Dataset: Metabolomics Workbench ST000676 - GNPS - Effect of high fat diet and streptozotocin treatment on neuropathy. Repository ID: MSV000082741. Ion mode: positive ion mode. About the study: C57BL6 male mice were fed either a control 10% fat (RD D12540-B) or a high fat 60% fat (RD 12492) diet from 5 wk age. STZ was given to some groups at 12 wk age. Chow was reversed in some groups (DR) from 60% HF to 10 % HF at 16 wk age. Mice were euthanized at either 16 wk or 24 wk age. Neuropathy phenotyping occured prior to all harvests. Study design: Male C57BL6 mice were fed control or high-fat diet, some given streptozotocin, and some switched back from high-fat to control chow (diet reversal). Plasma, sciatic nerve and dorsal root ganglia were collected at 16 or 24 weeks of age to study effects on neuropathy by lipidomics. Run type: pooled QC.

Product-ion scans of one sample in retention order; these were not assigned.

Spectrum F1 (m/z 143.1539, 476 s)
59.0629 106
60.0483 37
84.0824 39
101.1087 114
102.0908 109
125.1051 19
143.1542 999

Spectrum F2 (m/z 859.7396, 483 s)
184.0716 178
758.5907 56
799.4676 114
799.6154 40
801.6842 999

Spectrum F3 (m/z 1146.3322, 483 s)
221.0839 14
266.9982 13
281.0514 48
297.0828 13
341.0190 41
355.0706 164
371.1021 196
415.0378 10
429.0895 162
445.1211 154
503.1077 68
519.1392 37
577.1251 21
651.1451 11
741.2010 9
873.2040 9
889.2358 12
1095.2654 18
1111.2950 216
1142.6659 13
1146.3307 999

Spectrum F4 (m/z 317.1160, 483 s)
59.0618 52
60.0497 15
88.1166 17
98.9786 10
123.1051 32
128.9506 44
256.9652 196
258.2513 31
299.2541 33
317.1156 999

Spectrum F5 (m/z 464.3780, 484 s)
74.0970 520
225.0585 22
343.0092 80
391.2780 47
429.3920 30
447.1297 81
447.2312 40
464.3752 999

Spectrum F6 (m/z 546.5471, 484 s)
89.0594 49
133.0832 24
151.0969 391
247.2082 25
291.2333 18
333.2961 68
347.3148 100
428.3708 18
488.4436 27
529.3730 49
546.5490 999

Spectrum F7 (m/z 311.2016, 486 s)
57.0720 69
139.1174 51
150.0361 53
168.0965 56
195.0856 120
199.0738 91
221.1229 96
251.1719 68
255.1384 999
293.2128 74
294.1888 92
294.2096 148

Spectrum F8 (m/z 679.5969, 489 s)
59.0622 269
60.0653 15
88.1163 15
262.2623 20
367.3274 13
369.3491 42
383.3252 13
407.3129 14
602.5935 45
603.5844 42
618.2037 11
619.1802 51
619.2107 17
662.4515 12
662.4645 53
663.4727 12
677.4825 18
679.5995 999

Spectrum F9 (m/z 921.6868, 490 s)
301.1415 47
642.5775 120
643.5251 999
839.6854 112
921.7001 442

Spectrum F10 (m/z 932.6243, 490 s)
88.1117 250
219.1741 825
255.1353 390
309.1871 105
311.2105 130
654.6156 115
714.4567 120
764.4094 145
764.4432 207
820.4619 128
820.4942 447
820.6620 343
837.6662 260
844.6845 304
845.6857 391
850.6287 131
850.6633 414
850.7141 283
872.5958 398
874.6962 133
876.5471 999
876.5789 901

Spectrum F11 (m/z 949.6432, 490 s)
199.0745 14
219.1742 172
255.1400 69
311.2013 51
559.5277 18
602.3311 18
671.5923 26
714.4232 22
714.4548 19
764.4549 20
820.4933 98
837.6837 29
837.7125 37
838.6694 17
876.5369 37
876.5604 66
876.6010 32
889.6276 139
891.6309 18
932.6070 104
932.6384 45
949.6492 999

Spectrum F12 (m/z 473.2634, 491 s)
59.0625 129
88.1146 25
301.1396 46
413.2786 14
413.2906 41
473.2616 999

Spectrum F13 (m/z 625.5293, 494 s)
59.0628 103
221.0871 36
222.0863 16
257.1149 84
257.1332 31
295.1046 7
296.0980 12
310.2477 10
339.2952 12
370.1119 22
370.1310 13
413.2690 6
589.5736 13
607.5914 13
608.1969 7
625.5227 999

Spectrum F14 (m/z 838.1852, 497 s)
654.6118 709
655.6179 273
778.6078 999
779.6165 580
838.1832 226

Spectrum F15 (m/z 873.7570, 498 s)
184.0719 124
786.6137 297
813.5491 105
815.6985 999

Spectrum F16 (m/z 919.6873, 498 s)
184.0721 24
654.6104 36
778.6106 107
837.6866 519
919.6879 999

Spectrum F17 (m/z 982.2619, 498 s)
223.0644 6
281.0523 25
297.0817 16
341.0157 31
355.0708 115
371.1013 147
415.0381 7
429.0879 69
445.1185 98
503.1095 13
519.1443 25
593.1594 8
595.1436 6
982.2608 999

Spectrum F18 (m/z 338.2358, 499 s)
59.0617 999
60.0647 170
60.0829 182
149.0240 41
279.1637 97
296.2072 42
321.3060 50

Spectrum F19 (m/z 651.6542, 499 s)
59.0622 54
261.1098 99
301.1392 33
373.3238 6
575.6061 15
634.5982 64
651.6515 999

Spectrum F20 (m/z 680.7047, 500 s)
495.2679 128
551.3300 192
607.3884 309
663.4545 999
680.7049 91

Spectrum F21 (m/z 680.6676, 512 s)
59.0627 127
495.2664 49
551.3277 66
604.6052 39
607.3912 93
662.6462 15
663.4541 357
680.6666 999

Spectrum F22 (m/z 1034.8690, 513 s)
413.2662 118
644.5953 999
1034.8745 719

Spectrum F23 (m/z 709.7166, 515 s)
88.1122 225
264.2620 15
282.2747 16
431.2295 18
431.2706 11
586.5761 14
594.5213 31
604.6076 120
619.5004 20
622.6123 40
650.1541 21
664.4641 35
670.6284 29
674.5436 16
692.4816 14
692.5074 14
707.6692 14
709.7136 999

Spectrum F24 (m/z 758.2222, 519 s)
147.0642 14
184.0724 82
207.0319 7
221.0832 24
281.0504 130
295.1049 6
326.9664 7
341.0173 54
355.0705 38
415.0348 38
429.0904 75
503.1100 102
758.2230 999

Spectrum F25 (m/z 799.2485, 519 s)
59.0620 49
149.0257 44
150.0270 20
167.0278 16
167.0407 12
184.0702 40
219.1689 12
279.1607 37
391.2846 258
392.2876 179
409.3086 18
632.8954 13
737.4050 24
737.4345 69
737.4993 15
739.4510 19
739.4673 22
781.6485 15
781.7313 15
799.2457 999

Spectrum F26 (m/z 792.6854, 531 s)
88.1126 237
184.0724 48
221.0386 10
308.2890 10
493.3852 21
607.5402 12
607.5730 33
651.5460 17
671.4466 12
745.4002 13
762.4828 13
775.6518 20
775.6653 16
790.0674 13
792.6782 999

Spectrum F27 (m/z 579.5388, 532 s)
301.1413 999
579.5322 135

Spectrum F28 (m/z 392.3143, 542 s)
149.0228 999
150.0258 500
167.0331 147
168.0365 67
279.1593 58
280.1606 89

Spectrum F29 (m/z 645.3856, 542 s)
59.0627 42
301.1203 189
367.1584 78
367.2477 247
369.3547 999
610.5778 201
645.3943 224

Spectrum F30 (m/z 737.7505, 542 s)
59.0628 51
88.1124 158
179.0050 20
179.9973 17
432.2810 47
432.2984 20
450.2968 53
579.5322 229
632.6326 157
650.6301 39
650.6592 34
684.5434 30
684.5742 55
702.5805 258
719.5717 46
720.5120 95
720.5459 84
720.5871 30
720.6262 21
735.2267 26
737.7458 999

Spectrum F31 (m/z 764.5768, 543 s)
88.1117 48
102.1277 179
369.3510 221
579.5328 999
616.1808 170
617.1757 791
623.5013 51
663.4526 65

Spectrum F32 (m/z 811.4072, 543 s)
184.0719 72
709.3797 275
811.4046 999

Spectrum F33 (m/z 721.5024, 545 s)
59.0619 85
317.2133 44
335.2252 83
336.2293 60
369.3509 775
370.3534 999
397.2736 243
451.2191 192
580.5410 126
617.1765 69
661.1586 57
686.5461 47
704.5745 183

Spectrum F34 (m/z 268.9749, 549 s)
104.9911 192
105.0675 42
164.9526 120
166.9501 999
173.1301 49
186.9887 109
194.9582 168
209.1692 45
209.1774 45
211.0022 45
213.1604 46
251.9730 80

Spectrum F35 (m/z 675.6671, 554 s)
360.3525 282
640.6292 999
675.6667 126

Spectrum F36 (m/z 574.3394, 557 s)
149.0228 442
205.0851 369
279.1587 999
296.1858 43
574.3372 46

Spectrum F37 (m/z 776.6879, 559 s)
88.1128 91
119.0266 93
360.3510 64
640.6292 798
658.6429 46
675.6658 261
680.6210 54
716.5547 35
759.7257 88
776.6789 999

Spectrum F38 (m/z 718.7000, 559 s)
59.0621 103
60.0654 12
60.0819 21
61.0833 7
184.0661 5
259.1974 6
294.2775 7
311.2996 6
603.5288 13
640.6131 15
641.6314 79
683.5604 7
683.7402 7
700.6859 11
701.5940 14
701.6159 10
701.7006 14
718.7008 999

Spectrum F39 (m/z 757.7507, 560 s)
100.1118 159
337.2408 272
338.2440 212
697.5904 880
757.7451 999

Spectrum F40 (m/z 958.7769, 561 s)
301.1409 261
680.6207 999
958.7736 462

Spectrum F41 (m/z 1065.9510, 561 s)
149.0223 47
391.2833 999
640.6259 545
675.6662 298
1048.8849 79

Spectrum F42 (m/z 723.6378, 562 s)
59.0624 57
88.1122 27
369.3429 6
369.3598 6
370.3549 11
413.2719 7
495.2779 6
607.3849 13
608.5646 32
618.6810 7
636.6682 17
663.4521 82
664.4683 6
664.6393 8
665.6462 13
681.6086 17
688.6344 7
688.6840 8
706.4625 8
706.4994 27
721.3287 6
723.6369 999

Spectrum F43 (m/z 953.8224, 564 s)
149.0235 45
205.0833 82
279.1591 334
360.3516 74
640.6287 999
658.6458 50
675.6668 427
846.5500 134
895.6536 51
936.6879 56

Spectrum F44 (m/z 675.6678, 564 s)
360.3526 151
640.6302 999
675.6679 123

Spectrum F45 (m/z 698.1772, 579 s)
521.1428 118
594.1664 185
638.1604 999
656.1714 125
698.1796 602

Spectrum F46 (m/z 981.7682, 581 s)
207.0318 21
221.0847 68
222.0844 21
281.0511 127
282.0518 50
295.1021 25
341.0162 63
342.0176 26
355.0697 101
356.0721 66
357.0737 27
415.0385 31
429.0869 154
430.0876 99
431.0849 79
503.1055 118
504.1075 94
505.1061 78
921.7106 19
964.2593 29
965.2411 25
981.7651 999

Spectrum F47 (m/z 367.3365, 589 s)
88.1125 999
89.1155 353

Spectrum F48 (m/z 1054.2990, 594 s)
207.0315 10
221.0833 48
281.0506 74
295.1029 22
341.0180 28
355.0701 170
369.1211 17
415.0369 21
429.0887 109
503.1074 100
577.1268 35
1037.2701 49
1050.9199 9
1054.2980 999

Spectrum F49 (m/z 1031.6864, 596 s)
936.5558 53
949.7200 349
973.7197 470
1031.6891 999

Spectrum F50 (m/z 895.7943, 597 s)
287.2368 51
311.2589 45
337.2752 88
338.2760 59
548.4767 60
573.4899 493
574.4934 830
576.5103 56
595.4723 124
596.4753 243
597.4897 385
598.4922 747
599.5042 323
600.5084 631
601.5191 148
602.5232 296
623.5041 159
624.5094 369
860.7155 138
878.7366 999

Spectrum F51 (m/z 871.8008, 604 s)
261.2209 82
262.2230 41
263.2360 43
571.4720 148
572.4749 288
573.4868 618
574.4897 934
575.5026 503
576.5055 788
597.4883 346
598.4917 674
599.5035 372
600.5066 697
601.5187 57
602.5231 122
836.7221 163
854.7322 999
868.9742 68

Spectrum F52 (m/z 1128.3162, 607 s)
207.0320 9
221.0843 40
281.0510 53
295.1036 24
341.0191 27
355.0703 132
369.1230 17
415.0363 13
429.0898 152
503.1086 59
577.1267 20
651.1455 12
1095.2621 7
1111.2927 55
1124.7131 10
1128.3159 999

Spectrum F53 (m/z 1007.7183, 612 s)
102.1285 79
925.7251 999
1007.7291 693

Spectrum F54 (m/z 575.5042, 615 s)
149.0231 138
150.0260 36
205.0843 88
206.0879 55
263.2359 9
279.1586 201
280.1627 200
575.5045 999

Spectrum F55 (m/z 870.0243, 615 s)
184.0752 265
551.5180 289
571.4706 213
573.4833 254
574.5010 153
575.4707 153
575.5059 357
575.5638 214
580.5453 256
599.4846 156
782.5554 755
782.5801 999
787.6722 286
811.5790 145
811.6064 266
811.6364 303
851.6724 186
851.7067 186
851.7445 236
852.6984 186
852.7495 149
853.6960 186

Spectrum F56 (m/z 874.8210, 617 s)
263.2356 49
573.4886 126
574.4918 392
575.4986 674
576.5058 939
577.5096 999
578.5212 288
579.5257 306
599.5034 241
600.5073 733
601.5106 897
602.5231 245
603.5256 297
839.7388 134
857.7507 883
871.9829 70

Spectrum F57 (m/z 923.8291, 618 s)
293.2275 56
311.2378 105
312.2413 64
313.2690 83
339.2900 77
575.5044 316
576.5074 461
577.5190 793
578.5217 999
601.5197 136
602.5241 247
603.5351 122
604.5380 227
623.5051 244
624.5080 450
625.5203 74
626.5246 150
649.5202 242
650.5235 512
888.7513 58
906.7640 614
920.8385 84

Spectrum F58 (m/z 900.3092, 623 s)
287.2362 72
288.2395 47
313.2729 59
339.2890 55
575.5007 89
576.5056 187
577.5175 536
578.5224 999
579.5252 307
595.8513 56
596.8586 52
599.5002 130
600.5062 267
601.5109 133
602.5257 73
603.5290 47
625.5174 130
626.5235 358
627.5266 137
882.7635 255
883.7693 191
900.3130 258

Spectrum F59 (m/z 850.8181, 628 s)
549.4838 96
550.4906 273
551.4964 352
552.5048 290
553.5092 291
575.5040 219
576.5078 794
577.5110 999
578.5199 300
579.5255 360
833.7525 50

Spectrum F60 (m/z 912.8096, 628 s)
577.5170 46
589.5209 45
591.5311 47
603.5342 53
607.8550 182
608.8606 619
609.8669 688
610.8737 545
611.8784 379
612.8854 231
613.5106 104
613.8893 99
615.5357 55
639.5356 46
894.8611 141
895.7771 96
912.8030 999

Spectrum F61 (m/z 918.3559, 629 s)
611.9211 57
612.8851 351
613.8907 999
614.8990 353
615.5226 51
615.8962 78
915.4259 45
918.3516 861

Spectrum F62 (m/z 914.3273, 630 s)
608.8602 50
609.8680 415
610.8738 451
611.8806 355
612.8863 215
613.8911 94
914.3282 999

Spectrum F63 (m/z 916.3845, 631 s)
610.8745 177
611.8792 999
612.8860 952
613.8922 537
614.8947 85
